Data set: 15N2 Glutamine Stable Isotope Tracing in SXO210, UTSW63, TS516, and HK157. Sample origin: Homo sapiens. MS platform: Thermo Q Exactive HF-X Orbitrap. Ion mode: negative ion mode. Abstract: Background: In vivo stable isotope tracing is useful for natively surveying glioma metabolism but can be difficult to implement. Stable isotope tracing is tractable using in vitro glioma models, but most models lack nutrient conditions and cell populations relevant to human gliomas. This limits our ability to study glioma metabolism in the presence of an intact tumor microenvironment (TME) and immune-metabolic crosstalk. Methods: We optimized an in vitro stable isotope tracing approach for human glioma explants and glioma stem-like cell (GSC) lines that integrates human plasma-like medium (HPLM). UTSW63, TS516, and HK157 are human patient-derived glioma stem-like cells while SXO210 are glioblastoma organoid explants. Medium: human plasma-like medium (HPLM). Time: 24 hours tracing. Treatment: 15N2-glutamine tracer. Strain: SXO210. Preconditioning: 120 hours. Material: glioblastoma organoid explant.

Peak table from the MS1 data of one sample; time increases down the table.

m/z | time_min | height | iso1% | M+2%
300.883 | 14.22 | 5.7e4 | - | -
84.009 | 14.22 | 4.5e4 | - | -
162.020 | 14.22 | 4.4e4 | - | -
139.975 | 14.22 | 4.3e4 | - | -
354.921 | 14.22 | 4.1e4 | - | -
225.062 | 14.22 | 4.1e4 | - | -
168.050 | 14.22 | 4.1e4 | - | -
99.045 | 14.22 | 4.0e4 | - | -
121.054 | 14.24 | 3.0e5 | - | -
155.037 | 14.24 | 6.2e4 | - | -
291.083 | 14.24 | 5.7e4 | - | -
207.051 | 14.24 | 5.7e4 | - | -
490.840 | 14.24 | 4.9e4 | - | -
298.886 | 14.24 | 4.4e4 | - | -
389.891 | 14.24 | 4.2e4 | - | -
83.025 | 14.26 | 1.7e5 | - | -
109.041 | 14.26 | 1.4e5 | - | -
106.041 | 14.26 | 1.1e5 | - | -
271.105 | 14.26 | 7.4e4 | - | -
165.045 | 14.26 | 7.3e4 | - | -
174.041 | 14.26 | 6.3e4 | - | -
170.833 | 14.26 | 4.4e4 | - | -
292.904 | 14.26 | 4.1e4 | - | -
165.036 | 14.28 | 1.9e5 | - | -
184.938 | 14.28 | 6.0e4 | - | -
149.944 | 14.28 | 4.8e4 | - | -
121.055 | 14.30 | 3.0e5 | - | -
132.982 | 14.30 | 1.9e5 | - | -
112.985 | 14.30 | 1.6e5 | - | -
142.996 | 14.30 | 1.6e5 | - | -
119.059 | 14.30 | 1.3e5 | - | -
158.989 | 14.30 | 1.1e5 | - | -
145.050 | 14.30 | 9.7e4 | - | -
219.006 | 14.30 | 4.8e4 | - | -
94.982 | 14.30 | 4.7e4 | - | -
292.946 | 14.30 | 4.4e4 | - | -
77.040 | 14.32 | 2.7e5 | - | -
262.955 | 14.32 | 1.5e5 | - | -
299.002 | 14.32 | 1.2e5 | - | -
137.035 | 14.32 | 5.4e4 | - | -
432.898 | 14.32 | 5.1e4 | - | -
234.975 | 14.32 | 4.3e4 | - | -
121.005 | 14.34 | 3.3e5 | - | -
165.025 | 14.34 | 3.0e5 | - | -
165.011 | 14.34 | 2.9e5 | - | -
165.028 | 14.34 | 1.9e5 | - | -
96.960 | 14.34 | 1.5e5 | - | -
470.894 | 14.34 | 1.0e5 | - | -
251.947 | 14.34 | 9.2e4 | - | -
274.947 | 14.34 | 7.4e4 | - | -
410.928 | 14.34 | 7.4e4 | - | -
247.022 | 14.34 | 5.0e4 | - | -
199.134 | 14.34 | 4.5e4 | - | -
164.035 | 14.34 | 4.4e4 | - | -
214.981 | 14.36 | 6.6e5 | - | -
250.947 | 14.36 | 5.7e5 | - | -
434.928 | 14.36 | 8.8e4 | - | -
196.904 | 14.36 | 7.3e4 | - | -
194.909 | 14.36 | 5.6e4 | - | -
240.870 | 14.36 | 5.4e4 | - | -
278.929 | 14.36 | 4.1e4 | - | -
263.012 | 14.36 | 4.0e4 | - | -
328.925 | 14.38 | 7.4e5 | - | -
119.011 | 14.38 | 1.4e5 | - | -
154.966 | 14.38 | 6.7e4 | - | -
237.124 | 14.38 | 5.7e4 | - | -
181.018 | 14.38 | 5.3e4 | - | -
180.088 | 14.38 | 4.6e4 | - | -
137.034 | 14.38 | 4.5e4 | - | -
299.026 | 14.38 | 4.2e4 | - | -
256.991 | 14.40 | 5.5e5 | - | -
292.958 | 14.40 | 3.1e5 | - | -
223.020 | 14.40 | 1.2e5 | - | -
484.879 | 14.40 | 1.1e5 | - | -
510.875 | 14.40 | 6.3e4 | - | -
550.861 | 14.40 | 5.3e4 | - | -
286.916 | 14.40 | 4.4e4 | - | -
310.914 | 14.41 | 1.3e5 | - | -
178.972 | 14.41 | 1.0e5 | - | -
370.935 | 14.41 | 8.4e4 | - | -
157.006 | 14.41 | 6.4e4 | - | -
173.082 | 14.41 | 5.8e4 | - | -
200.912 | 14.41 | 5.1e4 | - | -
103.040 | 14.41 | 5.0e4 | - | -
113.061 | 14.41 | 4.5e4 | - | -
257.991 | 14.41 | 4.4e4 | - | -
339.927 | 14.41 | 4.0e4 | - | -
217.003 | 14.43 | 2.0e5 | - | -
222.028 | 14.43 | 1.7e5 | - | -
263.035 | 14.43 | 1.5e5 | - | -
99.009 | 14.43 | 8.8e4 | - | -
215.980 | 14.43 | 6.0e4 | - | -
258.975 | 14.43 | 5.8e4 | - | -
161.045 | 14.43 | 5.3e4 | - | -
80.012 | 14.43 | 4.4e4 | - | -
362.822 | 14.43 | 4.3e4 | - | -
233.154 | 14.43 | 4.1e4 | - | -
154.960 | 14.45 | 3.2e5 | - | -
155.004 | 14.45 | 2.0e5 | - | -
101.062 | 14.45 | 1.1e5 | - | -
556.869 | 14.45 | 7.5e4 | - | -
112.040 | 14.45 | 6.2e4 | - | -
147.030 | 14.45 | 5.3e4 | - | -
138.987 | 14.45 | 4.8e4 | - | -
108.022 | 14.45 | 4.6e4 | - | -
269.212 | 14.45 | 4.1e4 | - | -
172.970 | 14.47 | 5.4e5 | - | -
119.036 | 14.47 | 2.8e5 | - | -
174.992 | 14.47 | 2.1e5 | - | -
225.218 | 14.47 | 1.8e5 | - | -
196.970 | 14.47 | 1.7e5 | - | -
380.953 | 14.47 | 6.5e4 | - | -
119.038 | 14.47 | 5.9e4 | - | -
526.848 | 14.47 | 5.8e4 | - | -
234.872 | 14.47 | 4.9e4 | - | -
389.891 | 14.47 | 4.7e4 | - | -
352.104 | 14.47 | 4.1e4 | - | -
158.925 | 14.49 | 4.7e5 | - | -
165.026 | 14.49 | 2.3e5 | - | -
232.937 | 14.49 | 1.5e5 | - | -
408.899 | 14.49 | 1.5e5 | - | -
340.840 | 14.49 | 1.3e5 | - | -
121.039 | 14.49 | 1.0e5 | - | -
124.004 | 14.49 | 6.3e4 | - | -
174.947 | 14.49 | 6.1e4 | - | -
121.022 | 14.49 | 5.4e4 | - | -
238.981 | 14.49 | 5.2e4 | - | -
257.925 | 14.49 | 4.6e4 | - | -
